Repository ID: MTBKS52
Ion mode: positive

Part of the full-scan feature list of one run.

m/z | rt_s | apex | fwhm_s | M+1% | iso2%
859.612 | 1032 | 4.7e1 | 4 | - | -
649.634 | 1032 | 4.6e1 | 10 | - | -
631.586 | 1032 | 3.7e1 | 6 | - | -
539.531 | 1032 | 3.0e1 | 9 | - | -
748.748 | 1032 | 2.5e1 | 4 | - | -
508.935 | 1032 | 1.9e1 | 7 | - | -
492.450 | 1032 | 1.9e1 | 9 | - | -
466.428 | 1032 | 1.8e1 | 4 | - | -
568.579 | 1033 | 6.5e1 | 9 | - | -
588.542 | 1033 | 6.1e1 | 27 | - | -
577.543 | 1033 | 5.4e1 | 9 | - | -
355.280 | 1033 | 4.4e1 | 8 | - | -
708.717 | 1033 | 4.0e1 | 4 | - | -
687.648 | 1033 | 3.3e1 | 7 | - | -
532.480 | 1033 | 2.7e1 | 7 | - | -
585.505 | 1033 | 2.3e1 | 6 | - | -
400.305 | 1033 | 2.3e1 | 6 | - | -
658.618 | 1033 | 6.7e1 | 11 | 62 | -
605.571 | 1033 | 5.6e1 | 14 | - | -
540.545 | 1033 | 5.1e1 | 12 | - | -
572.510 | 1033 | 4.5e1 | 4 | - | -
534.495 | 1033 | 4.3e1 | 17 | - | -
555.558 | 1033 | 3.2e1 | 11 | - | -
401.940 | 1033 | 3.1e1 | 3 | - | -
365.880 | 1033 | 1.8e1 | 15 | - | -
524.510 | 1034 | 5.1e1 | 13 | - | -
215.126 | 1034 | 4.2e1 | 2 | - | -
229.142 | 1034 | 3.9e1 | 6 | - | -
607.435 | 1034 | 3.1e1 | 2 | - | -
112.089 | 1034 | 2.2e1 | 8 | - | -
767.763 | 1034 | 2.0e1 | 5 | - | -
766.710 | 1034 | 1.8e1 | 5 | - | -
429.320 | 1034 | 1.8e1 | 4 | - | -
581.580 | 1034 | 5.0e1 | 5 | - | -
635.630 | 1034 | 4.6e1 | 11 | - | -
567.565 | 1034 | 4.4e1 | 4 | - | -
643.593 | 1034 | 3.2e1 | 5 | - | -
705.829 | 1034 | 1.5e1 | 4 | - | -
554.557 | 1035 | 6.0e1 | 4 | - | -
553.544 | 1035 | 4.2e1 | 7 | - | -
601.538 | 1035 | 4.0e1 | 12 | - | -
508.478 | 1035 | 3.3e1 | 9 | - | -
570.594 | 1035 | 3.3e1 | 5 | - | -
707.705 | 1035 | 2.8e1 | 3 | - | -
545.477 | 1035 | 2.6e1 | 6 | - | -
599.532 | 1035 | 2.6e1 | 5 | - | -
699.642 | 1035 | 2.2e1 | 4 | - | -
671.616 | 1035 | 2.1e1 | 4 | - | -
362.925 | 1035 | 5.1e1 | 12 | - | -
647.619 | 1035 | 4.7e1 | 9 | - | -
589.540 | 1035 | 3.8e1 | 5 | - | -
533.483 | 1035 | 2.4e1 | 3 | - | -
186.150 | 1035 | 2.2e1 | 13 | - | -
634.868 | 1035 | 2.1e1 | 10 | - | -
564.540 | 1036 | 6.5e1 | 3 | - | -
609.608 | 1036 | 5.3e1 | 10 | - | -
526.527 | 1036 | 5.1e1 | 19 | - | -
536.511 | 1036 | 5.1e1 | 13 | - | -
670.626 | 1036 | 4.9e1 | 12 | - | -
591.563 | 1036 | 4.9e1 | 8 | - | -
614.556 | 1036 | 4.8e1 | 9 | - | -
605.579 | 1036 | 4.3e1 | 6 | - | -
661.625 | 1036 | 4.0e1 | 5 | - | -
229.137 | 1036 | 3.8e1 | 4 | - | -
510.497 | 1036 | 3.5e1 | 13 | - | -
539.540 | 1036 | 3.1e1 | 6 | - | -
695.506 | 1036 | 2.6e1 | 4 | - | -
521.478 | 1036 | 2.5e1 | 16 | - | -
530.841 | 1036 | 2.4e1 | 8 | - | -
598.507 | 1036 | 2.4e1 | 6 | - | -
511.495 | 1036 | 2.3e1 | 9 | - | -
326.873 | 1036 | 2.3e1 | 4 | - | -
414.277 | 1036 | 2.3e1 | 4 | - | -
574.523 | 1036 | 5.3e1 | 27 | - | -
621.614 | 1036 | 5.2e1 | 7 | - | -
355.276 | 1036 | 5.0e1 | 9 | - | -
548.514 | 1036 | 4.8e1 | 8 | - | -
401.932 | 1036 | 3.7e1 | 10 | - | -
710.663 | 1036 | 3.4e1 | 5 | - | -
541.429 | 1036 | 1.6e1 | 5 | - | -
880.803 | 1036 | 1.4e1 | 4 | - | -
663.456 | 1037 | 6.7e1 | 7 | - | -
694.494 | 1037 | 6.1e1 | 5 | - | -
579.552 | 1037 | 5.7e1 | 28 | - | -
672.635 | 1037 | 4.8e1 | 15 | - | -
645.599 | 1037 | 4.2e1 | 4 | - | -
469.928 | 1037 | 3.9e1 | 4 | - | -
677.657 | 1037 | 3.9e1 | 4 | - | -
102.129 | 1037 | 3.5e1 | 8 | - | -
508.478 | 1037 | 3.3e1 | 9 | - | -
747.521 | 1037 | 3.0e1 | 6 | - | -
537.513 | 1037 | 3.0e1 | 10 | - | -
484.481 | 1037 | 2.1e1 | 4 | - | -
653.560 | 1037 | 1.9e1 | 6 | - | -
480.443 | 1037 | 1.8e1 | 10 | - | -
616.572 | 1037 | 6.6e1 | 4 | - | -
688.666 | 1037 | 5.1e1 | 14 | - | -
677.681 | 1037 | 3.3e1 | 4 | - | -
607.401 | 1037 | 2.0e1 | 4 | - | -
687.673 | 1037 | 1.9e1 | 3 | - | -
